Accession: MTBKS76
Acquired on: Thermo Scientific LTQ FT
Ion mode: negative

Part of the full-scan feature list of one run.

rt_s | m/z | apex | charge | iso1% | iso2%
2080 | 1051.293 | 1.9e3 | - | - | -
2080 | 1348.635 | 1.9e3 | - | - | -
2080 | 1050.296 | 1.6e3 | - | - | -
2080 | 710.264 | 1.5e3 | - | - | -
2080 | 418.905 | 1.5e3 | - | - | -
2080 | 455.192 | 1.3e3 | - | - | -
2083 | 804.291 | 8.0e3 | 2 | 63 | -
2083 | 751.302 | 7.3e3 | 2 | 90 | -
2083 | 160.957 | 6.8e3 | - | - | -
2083 | 694.306 | 5.4e3 | - | - | -
2083 | 1379.581 | 5.0e3 | 1 | 73 | 92
2083 | 712.294 | 4.3e3 | 1 | 41 | -
2083 | 753.319 | 2.3e3 | - | - | -
2083 | 484.895 | 1.2e3 | - | - | -
2083 | 945.324 | 1.0e3 | - | - | -
2083 | 1384.606 | 7.6e2 | - | - | -
2085 | 671.303 | 2.1e3 | - | - | -
2085 | 839.785 | 1.7e3 | - | - | -
2085 | 712.795 | 1.7e3 | 2 | 103 | -
2085 | 591.058 | 1.3e3 | - | - | -
2085 | 866.302 | 1.3e3 | - | - | -
2085 | 629.246 | 9.9e2 | - | - | -
2085 | 223.457 | 9.8e2 | - | - | -
2085 | 522.883 | 8.5e2 | - | - | -
2087 | 1257.574 | 5.2e3 | 1 | 64 | -
2087 | 877.335 | 4.8e3 | 1 | 26 | -
2087 | 806.803 | 2.2e3 | - | - | -
2087 | 836.361 | 1.2e3 | - | - | -
2087 | 1052.298 | 8.5e2 | - | - | -
2090 | 1259.593 | 4.6e3 | 1 | 64 | 24
2090 | 944.321 | 2.8e3 | - | - | -
2090 | 1383.602 | 1.6e3 | - | - | -
2090 | 930.374 | 1.4e3 | - | - | -
2090 | 1035.467 | 1.4e3 | - | - | -
2090 | 268.962 | 8.2e2 | - | - | -
2092 | 949.301 | 9.3e3 | 1 | 47 | 16
2092 | 523.219 | 2.9e3 | - | - | -
2092 | 660.040 | 1.1e3 | - | - | -
2094 | 353.088 | 3.8e3 | - | - | -
2094 | 583.108 | 3.3e3 | - | - | -
